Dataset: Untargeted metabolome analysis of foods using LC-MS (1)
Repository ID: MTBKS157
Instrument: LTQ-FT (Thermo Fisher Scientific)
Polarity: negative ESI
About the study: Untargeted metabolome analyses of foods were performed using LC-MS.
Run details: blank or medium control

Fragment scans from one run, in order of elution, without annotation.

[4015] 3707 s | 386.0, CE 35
strong (>30%): 350.1 367.4
medium (5-30%): 289.1 340.0 341.5 342.9 368.2
weak (<5%): 123.2 139.0 157.0 171.3 213.0 217.7 273.7 283.3 286.3 298.0 306.2 313.1 315.2 318.0 323.0 327.4 335.2 339.2 348.2 351.2 353.5

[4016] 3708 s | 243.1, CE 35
strong (>30%): 183.2 199.2 225.2 227.2
medium (5-30%): 93.1 141.1 171.1 175.0 181.0 197.0 200.7 207.2 226.2
weak (<5%): 73.0 75.0 94.9 115.0 129.1 149.1 156.2 165.1 184.8 204.9 215.3 223.1 228.1

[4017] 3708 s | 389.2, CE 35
strong (>30%): 352.2 353.1 371.3
medium (5-30%): 125.6 247.2 275.2 293.0 303.3 317.4 331.0 337.0 343.4 345.4 346.3 351.1
weak (<5%): 160.8 215.3 232.9 261.2 294.2 301.4 315.2 321.2 327.5 328.9 347.4 354.1 383.3

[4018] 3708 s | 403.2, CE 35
strong (>30%): 339.2 357.2 359.0 384.5 385.3
medium (5-30%): 103.6 177.1 203.0 215.1 259.3 261.2 289.4 297.3 307.0 308.2 310.8 312.0 342.7 349.1 365.1 366.1 367.3 368.1 380.4 382.8 386.2 387.1 394.6

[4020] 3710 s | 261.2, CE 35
strong (>30%): 243.1
weak (<5%): 245.2

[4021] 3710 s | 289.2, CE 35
strong (>30%): 271.2
weak (<5%): 189.0 245.0 259.2 261.7 270.3

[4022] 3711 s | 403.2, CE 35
strong (>30%): 357.2 385.4
medium (5-30%): 233.1 245.4 261.2 277.3 287.2 291.0 307.1 311.0 325.4 329.2 331.1 339.3 340.8 343.5 353.5 358.0 359.1 365.3 367.2 368.3 369.4 371.0 374.6
weak (<5%): 185.1 332.0 347.2

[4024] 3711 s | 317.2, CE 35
strong (>30%): 299.2
medium (5-30%): 281.3
weak (<5%): 221.1 229.2 248.8 257.3 263.3 271.2 273.1 301.2

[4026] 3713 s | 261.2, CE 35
strong (>30%): 243.1
weak (<5%): 245.2

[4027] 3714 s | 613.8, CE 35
strong (>30%): 546.1 567.5 568.2 592.0 595.3 596.0
medium (5-30%): 285.2 334.0 365.3 446.9 465.0 477.1 513.0 517.7 541.0 545.0 550.2 552.2 560.1 577.1 578.4 582.4 585.6 604.4 611.1 613.8
weak (<5%): 287.3 402.3

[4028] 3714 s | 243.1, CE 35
strong (>30%): 199.2 225.2 227.1
medium (5-30%): 74.9 92.8 175.0 181.2 183.1 197.3 201.2 206.9 215.2 225.9
weak (<5%): 95.0 110.9 127.1 128.0 128.9 139.9 153.1 157.1 163.0 165.0 193.3 203.0 229.3

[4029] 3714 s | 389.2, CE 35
strong (>30%): 352.5 353.4 371.2
medium (5-30%): 162.7 198.9 223.4 227.3 231.0 255.4 269.3 275.1 283.0 292.8 294.3 301.2 309.2 318.0 342.9 345.2 351.1 354.3 380.1
weak (<5%): 177.0 201.1 281.3 335.4 346.0 359.2

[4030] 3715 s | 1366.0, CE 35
strong (>30%): 1285.1 1308.2 1330.1
medium (5-30%): 1187.5 1206.0 1219.7

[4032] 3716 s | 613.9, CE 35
strong (>30%): 526.0 567.6 573.1 581.4 595.3 596.1 598.5
medium (5-30%): 250.4 275.3 293.1 339.4 403.4 439.3 458.9 467.1 483.7 492.9 519.6 548.4 550.4 552.3 570.1 585.4 593.3 597.0 604.5 613.6
weak (<5%): 566.5

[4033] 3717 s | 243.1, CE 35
strong (>30%): 183.2 199.2 225.2 227.1
medium (5-30%): 93.0 174.9 181.2 197.2 207.2 225.9 229.0 243.2
weak (<5%): 74.9 87.0 98.9 114.9 125.2 137.1 165.1 167.0 185.0 189.3 200.8 201.9 211.1 213.1 214.6 215.4

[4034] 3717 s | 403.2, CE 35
strong (>30%): 289.1 357.1 385.2
medium (5-30%): 151.1 191.1 203.0 227.1 245.0 246.9 256.9 261.1 279.1 303.2 306.9 314.9 317.1 330.2 339.2 341.1 343.2 344.9 355.0 358.0 359.1 360.3 366.4 367.3 373.6

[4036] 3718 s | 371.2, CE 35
strong (>30%): 353.2
medium (5-30%): 325.3 336.2
weak (<5%): 130.9 137.3 201.1 209.4 239.3 241.2 260.3 273.3 285.6 287.4 293.4 297.4 299.3 309.4 311.1 313.3 315.1 326.9 327.8 334.1 335.2 337.3 339.4 341.1 355.4

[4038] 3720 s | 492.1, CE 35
strong (>30%): 445.3 454.3 456.4
medium (5-30%): 404.2 407.1 424.1 437.5 446.3 447.9 455.5
weak (<5%): 202.9 228.0 271.2 299.9 309.2 344.9 378.1 418.1 419.2 429.4 435.1 449.4 457.5 471.4 472.6 474.1 475.0 491.9

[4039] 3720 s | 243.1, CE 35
strong (>30%): 183.1 199.2 225.1 227.1
medium (5-30%): 75.0 197.2 207.0
weak (<5%): 87.3 92.8 126.9 129.0 155.2 165.0 175.0 181.2 193.9 195.2 213.1 215.1 223.1 225.8 227.7 228.8

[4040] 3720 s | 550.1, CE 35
strong (>30%): 219.8 454.1 513.8 532.3
medium (5-30%): 309.1 365.3 460.1 462.2 477.0 504.2 504.9 508.5 512.3 514.5 517.4
weak (<5%): 201.8 216.1 298.9 341.1 357.4 358.1 380.2 458.0 465.1 482.2 489.6 516.5 530.2

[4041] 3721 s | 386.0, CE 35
strong (>30%): 350.1
medium (5-30%): 339.6 349.4 367.4 368.2
weak (<5%): 169.3 185.0 204.0 259.2 271.2 279.6 299.9 302.1 313.4 315.6 317.8 327.3 331.3 341.2 342.2 348.1 356.0 369.3 370.4

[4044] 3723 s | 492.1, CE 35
strong (>30%): 445.3 454.2 456.3
medium (5-30%): 345.1 446.1 455.4 457.2 469.0 473.7
weak (<5%): 164.7 263.0 264.2 315.0 320.9 335.1 350.1 404.2 407.0 421.3 430.4 432.4 444.4 447.4 448.1 449.0 461.7 477.1 482.5

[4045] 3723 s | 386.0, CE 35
strong (>30%): 350.0
medium (5-30%): 340.1 341.4 367.2 368.3
weak (<5%): 184.0 185.1 254.9 283.8 299.2 301.1 305.6 315.6 323.5 339.1 342.1 342.8 345.2 348.3 351.3 355.4

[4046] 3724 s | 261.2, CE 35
strong (>30%): 244.1
weak (<5%): 190.0 218.4 220.0 244.9 246.3

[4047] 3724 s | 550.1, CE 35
strong (>30%): 219.9 454.2
medium (5-30%): 201.9 203.0 422.7 428.0 451.3 460.1 476.4 503.7 506.1 507.2 512.3 514.0 523.9 525.0 531.3 532.4 540.8
weak (<5%): 313.4 325.4 327.6 419.4 440.0 461.9 487.7 490.0 533.2

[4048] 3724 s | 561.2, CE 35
strong (>30%): 514.6 515.6 525.0 542.6 543.3
medium (5-30%): 303.4 317.0 335.5 363.8 389.4 399.2 427.1 433.7 454.1 475.9 486.1 493.7 496.9 500.8 502.0 517.6 520.9 522.7 525.8 538.4 539.2 541.3 552.0

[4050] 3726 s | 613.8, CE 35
strong (>30%): 467.2 480.1 517.8 567.8 569.4 570.5 577.8 583.1 594.7 595.4
medium (5-30%): 234.1 245.7 337.8 411.1 417.6 450.8 467.8 498.0 541.4 549.0 549.8 554.9 555.7 581.4 586.1 598.2

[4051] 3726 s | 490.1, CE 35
strong (>30%): 454.3
medium (5-30%): 393.9 421.0 443.6 445.5 452.1 455.4
weak (<5%): 201.0 230.3 244.1 359.9 418.2 422.1 444.3 459.5 461.5 471.8 472.5 473.1 480.4

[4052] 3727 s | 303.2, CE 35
strong (>30%): 285.2
weak (<5%): 205.0 207.1 241.3 245.0 257.1 259.2 267.1 269.2 275.0 287.3

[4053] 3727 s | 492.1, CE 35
strong (>30%): 445.3 454.1 456.2
medium (5-30%): 446.5 455.2 473.5 474.2
weak (<5%): 209.1 261.0 289.9 291.1 345.4 410.2 414.3 420.3 423.5 428.9 432.0 432.7 434.0 439.0 448.0 449.3 452.9 457.2 477.2 483.9 491.8
